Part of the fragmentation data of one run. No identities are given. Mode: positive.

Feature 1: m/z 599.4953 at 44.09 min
(313.242, 100); (339.381, 50); (590.965, 13); (311.250, 13); (317.304, 12); (337.287, 12)
(539.331, 9); (540.531, 7); (453.420, 7); (581.083, 6); (541.390, 6); (563.198, 6)
(338.709, 6); (543.233, 5); (511.431, 5); (215.040, 4); (147.115, 4); (161.056, 4)
(323.191, 4); (514.423, 4); (229.746, 4); (319.343, 4); (263.204, 4); (507.497, 3)
(321.168, 3); (271.182, 3); (475.525, 3); (367.280, 3); (237.208, 3); (273.835, 3)

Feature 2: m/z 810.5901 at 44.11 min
(751.481, 100); (792.651, 79); (184.046, 39); (793.650, 30); (723.705, 9); (625.575, 7)
(752.236, 6); (419.390, 5); (725.659, 5); (570.388, 5); (518.196, 4); (455.364, 4)
(461.180, 4); (499.236, 4); (542.425, 4); (208.023, 4); (615.190, 3)

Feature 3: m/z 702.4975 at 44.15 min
(184.058, 100); (484.181, 21); (524.348, 11); (503.366, 8); (685.561, 7); (364.358, 6)
(684.497, 6); (643.544, 6); (306.079, 6); (220.079, 5)

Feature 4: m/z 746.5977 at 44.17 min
(184.006, 100); (605.555, 19); (728.540, 14); (687.537, 14); (547.427, 7); (729.641, 7)
(364.308, 6); (185.004, 4); (383.382, 4); (390.302, 3)

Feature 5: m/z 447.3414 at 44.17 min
(149.021, 100); (407.783, 29); (259.006, 7); (282.041, 7); (311.664, 7); (358.896, 6)
(136.959, 6); (147.119, 6); (317.695, 6); (382.211, 6); (184.043, 6); (264.932, 6)
(157.834, 6); (249.767, 6)

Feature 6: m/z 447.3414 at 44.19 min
(307.227, 100); (141.166, 96); (289.159, 92); (391.174, 41); (431.246, 35); (430.436, 28)
(99.122, 18); (429.404, 17); (401.206, 14); (389.331, 13); (387.178, 12); (335.166, 10)
(149.008, 10); (193.136, 8); (412.310, 7); (175.017, 7); (311.234, 7); (259.131, 7)
(343.213, 6); (428.460, 6); (180.150, 6); (278.915, 6); (271.039, 6); (288.096, 5)
(226.983, 5); (384.358, 5); (404.454, 5); (371.244, 5); (218.901, 5); (166.915, 5)
(291.323, 5); (303.279, 5); (416.869, 4); (356.141, 4); (177.225, 4); (165.106, 4)

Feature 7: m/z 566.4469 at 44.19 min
(104.106, 100); (566.446, 41); (184.071, 18); (124.998, 3)

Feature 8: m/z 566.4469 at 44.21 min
(549.396, 100); (548.456, 65); (510.019, 44); (372.124, 40); (506.218, 22); (507.383, 18)
(481.080, 16); (550.402, 16); (490.494, 15); (371.095, 14); (425.496, 13); (557.897, 13)
(523.182, 12); (489.393, 12); (184.035, 12); (485.461, 11); (508.271, 11); (395.164, 10)
(531.165, 10); (463.472, 9); (494.201, 9); (479.543, 8); (322.110, 8); (405.178, 8)
(368.211, 7); (502.776, 7); (525.298, 7); (468.160, 7); (409.457, 6); (263.227, 6)
(391.316, 6); (347.248, 6); (504.412, 6); (503.559, 5); (482.427, 5); (369.062, 5)

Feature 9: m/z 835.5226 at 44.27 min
(184.071, 100); (748.485, 52); (185.074, 12); (652.559, 6); (207.996, 5); (747.473, 4)
(443.478, 3)

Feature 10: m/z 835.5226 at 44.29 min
(776.576, 100); (748.624, 96); (817.726, 25); (817.058, 21); (775.516, 20); (750.526, 20)
(747.585, 16); (818.602, 16); (184.091, 16); (552.210, 15); (497.392, 13); (749.645, 11)
(738.088, 9); (575.719, 9); (774.529, 9); (618.523, 8); (687.272, 8); (690.661, 8)
(825.936, 8); (779.442, 8); (621.620, 7); (797.688, 7); (796.526, 7); (464.207, 7)
(505.976, 7); (505.284, 7); (211.030, 6); (777.341, 5); (356.100, 5); (357.059, 5)
(659.657, 5); (439.400, 5); (799.585, 4); (791.697, 4); (185.058, 4); (652.488, 4)

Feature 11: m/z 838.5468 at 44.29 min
(184.071, 100); (402.157, 88); (620.322, 43); (602.312, 41); (219.171, 28); (384.148, 23)
(207.995, 18); (328.086, 12); (546.249, 11); (574.317, 5); (120.965, 4); (655.606, 4)
(242.074, 3); (327.163, 3)

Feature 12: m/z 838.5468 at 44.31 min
(602.337, 100); (620.462, 91); (402.208, 48); (779.635, 29); (546.349, 19); (653.568, 14)
(820.704, 13); (384.355, 12); (782.487, 11); (781.072, 7); (778.558, 7); (328.044, 6)
(534.417, 6); (820.033, 5); (821.709, 4); (594.636, 4); (184.100, 4); (740.611, 4)
(506.123, 4); (574.518, 4); (655.745, 3); (803.416, 3); (751.771, 3); (216.043, 3)

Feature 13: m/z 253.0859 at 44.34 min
(108.925, 100); (168.982, 95); (116.966, 69); (229.920, 47); (195.033, 45); (132.961, 28)
(150.954, 20); (126.935, 16); (193.000, 15); (95.084, 13); (109.100, 9); (123.115, 9)
(196.168, 9); (239.915, 9); (211.026, 8); (137.130, 6); (211.013, 6); (98.983, 6)
(123.079, 6); (149.130, 5); (150.973, 5); (211.142, 5); (235.142, 5); (139.110, 5)
(179.103, 4); (151.110, 4); (157.886, 4); (98.097, 4); (197.118, 4); (90.902, 3)

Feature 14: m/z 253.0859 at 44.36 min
(195.090, 100); (211.005, 65); (235.169, 63); (192.959, 23); (217.232, 13); (169.050, 7)
(207.228, 6); (225.283, 5); (175.198, 4); (147.114, 4); (177.121, 4); (197.131, 4)
(179.008, 4); (196.003, 3)

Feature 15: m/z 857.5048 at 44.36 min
(283.015, 100); (184.071, 19); (575.495, 12); (265.005, 7); (203.050, 7); (95.084, 5)
(121.100, 5); (135.115, 4); (109.100, 4)

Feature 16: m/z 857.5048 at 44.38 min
(282.917, 100); (597.482, 47); (575.487, 40); (615.498, 6); (183.989, 4); (772.622, 3)
(621.306, 3)

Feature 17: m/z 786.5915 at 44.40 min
(184.075, 100); (568.353, 92); (768.578, 68); (476.336, 29); (350.245, 23); (650.669, 15)
(475.340, 14); (727.676, 12); (340.310, 8); (769.759, 8); (645.636, 7); (743.538, 7)
(211.101, 6); (530.394, 6); (522.534, 6); (484.302, 5); (569.286, 5); (724.693, 5)
(293.291, 5); (423.305, 5); (265.297, 4); (730.612, 4); (249.256, 4); (264.149, 4)
(504.306, 4); (190.005, 4); (312.306, 4); (420.422, 3); (195.027, 3); (502.998, 3)
(560.375, 3)

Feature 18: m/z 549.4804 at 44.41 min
(549.480, 100); (95.084, 41); (109.100, 30); (121.100, 24); (135.115, 22); (123.115, 21)
(97.100, 17); (111.115, 11); (219.207, 10); (137.131, 10); (237.218, 10); (149.130, 9)
(239.233, 8); (139.110, 6); (107.084, 5); (265.249, 5); (93.069, 5); (211.202, 5)
(125.094, 5); (151.146, 4); (377.391, 4); (163.146, 3); (111.079, 3); (99.079, 3)
(313.270, 3); (165.162, 2); (209.187, 2); (177.162, 2); (247.238, 2); (125.131, 2)
(191.177, 2); (127.110, 2); (395.401, 2); (113.095, 2); (221.222, 1)

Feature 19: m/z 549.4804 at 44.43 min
(313.234, 100); (531.418, 97); (237.130, 96); (265.230, 50); (540.727, 34); (532.245, 32)
(239.232, 32); (211.048, 26); (219.117, 25); (135.050, 22); (475.470, 21); (489.279, 18)
(395.276, 13); (121.154, 13); (165.107, 12); (137.068, 12); (267.314, 12); (149.064, 11)
(541.564, 11); (377.321, 10); (247.220, 10); (491.315, 10); (123.131, 9); (209.119, 9)
(125.152, 9); (543.188, 8); (293.294, 7); (514.430, 7); (221.246, 7); (349.136, 7)
(409.946, 6); (151.194, 5); (304.153, 5); (532.909, 5); (445.268, 5); (139.073, 5)

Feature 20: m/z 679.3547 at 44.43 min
(184.070, 100); (185.074, 11); (133.084, 11); (309.273, 10); (513.107, 7); (291.223, 6)
(259.310, 6); (178.950, 5); (622.492, 5); (310.311, 5); (305.107, 5); (106.025, 5)
(229.029, 5); (352.752, 5)

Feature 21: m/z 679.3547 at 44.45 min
(662.585, 100); (661.887, 55); (184.077, 21); (619.204, 18); (670.928, 17); (309.313, 16)
(619.858, 12); (658.316, 12); (504.389, 12); (603.506, 10); (551.945, 10); (299.310, 10)
(633.481, 9); (245.198, 9); (632.556, 8); (620.532, 8); (412.693, 8); (560.519, 8)
(189.087, 8); (637.547, 8); (605.541, 8); (581.642, 7); (577.394, 7); (271.168, 7)
(297.203, 7); (273.220, 6); (469.663, 6); (570.690, 6); (508.610, 6); (397.212, 6)
(456.433, 5); (541.687, 5); (285.132, 5); (555.531, 5); (253.127, 5); (446.498, 5)

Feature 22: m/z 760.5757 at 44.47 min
(183.980, 100); (742.574, 29); (619.507, 14); (575.634, 7); (743.395, 4); (505.171, 4)

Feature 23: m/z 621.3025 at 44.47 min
(621.301, 100); (433.148, 26); (509.177, 22); (271.202, 20); (279.111, 14); (335.173, 12)
(453.116, 11); (223.048, 10); (215.140, 9); (377.087, 4); (147.115, 4); (227.197, 3)
(159.078, 3); (243.171, 3); (565.240, 3); (213.160, 3); (228.200, 3); (244.994, 2)
(193.038, 2); (241.191, 2); (189.161, 2); (239.044, 2); (295.105, 2); (321.024, 1)
(397.054, 1); (281.128, 1); (231.169, 1); (121.100, 1); (297.121, 1); (197.130, 1)

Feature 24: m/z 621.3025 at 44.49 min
(565.277, 100); (509.258, 42); (433.172, 24); (335.124, 17); (271.174, 14); (241.242, 9)
(279.132, 4); (453.187, 4); (215.128, 4); (377.069, 3); (603.540, 3)

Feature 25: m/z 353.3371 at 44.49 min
(285.275, 100); (109.100, 50); (95.084, 47); (116.966, 47); (123.115, 34); (97.100, 20)
(137.131, 19); (177.005, 17); (330.916, 17); (274.965, 16); (229.921, 16); (121.100, 14)
(111.116, 14); (335.189, 11); (346.776, 11); (216.839, 10); (151.120, 10); (350.899, 9)

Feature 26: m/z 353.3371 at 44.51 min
(285.232, 100); (335.212, 19); (283.305, 10); (317.261, 8); (336.123, 4); (265.088, 3)
(307.274, 3); (297.121, 3); (293.031, 3)

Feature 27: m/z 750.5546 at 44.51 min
(184.071, 100); (750.553, 31); (100.111, 7); (185.074, 6); (567.430, 4); (146.980, 4)

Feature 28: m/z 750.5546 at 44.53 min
(496.286, 100); (478.393, 38); (184.055, 26); (691.464, 14); (732.530, 8); (595.301, 3)

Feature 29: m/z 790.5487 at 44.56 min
(731.639, 100); (772.681, 99); (605.628, 92); (773.751, 47); (184.143, 45); (591.480, 38)
(666.627, 32); (692.760, 25); (649.568, 18); (727.294, 15); (748.499, 15); (552.054, 14)
(559.345, 14); (608.528, 14); (437.223, 12); (774.362, 11); (746.655, 10); (463.303, 10)
(524.233, 10); (497.454, 10); (461.265, 10); (747.623, 10); (703.511, 9); (607.564, 9)
(715.622, 8); (270.307, 8); (571.481, 7); (754.651, 7); (390.200, 7); (158.970, 6)
(227.213, 6); (648.482, 6); (537.184, 6); (650.474, 6); (636.931, 5); (406.361, 5)

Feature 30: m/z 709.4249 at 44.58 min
(692.613, 100); (650.609, 87); (693.581, 86); (575.648, 86); (651.544, 72); (184.133, 58)
(475.421, 55); (237.253, 46); (674.521, 37); (483.391, 37); (265.253, 35); (303.298, 31)
(683.130, 30); (419.303, 30); (586.419, 28); (391.257, 27); (691.812, 26); (219.156, 24)
(569.571, 24); (687.806, 21); (211.054, 21); (424.050, 20); (526.527, 20); (259.042, 20)
(563.501, 18); (155.032, 18); (538.388, 17); (701.381, 17); (482.427, 17); (380.740, 17)
(585.526, 16); (553.233, 15); (612.437, 15); (484.556, 15); (649.885, 15); (481.464, 15)

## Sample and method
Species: Homo sapiens
Acquired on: LTQ Orbitrap Velos
Preparation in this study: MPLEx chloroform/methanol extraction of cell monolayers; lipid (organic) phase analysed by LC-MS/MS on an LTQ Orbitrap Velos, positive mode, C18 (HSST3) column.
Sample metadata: time: 7 h; strain: Calu-3; extract: MPLEx chloroform/methanol, organic phase (lipids); material: cultured lung cells, lipid extract; treatment: pandemic H1N1 influenza virus (Cal04); method: lipidomics LC-MS/MS, positive mode, C18 column, LTQ Orbitrap Velos
Project: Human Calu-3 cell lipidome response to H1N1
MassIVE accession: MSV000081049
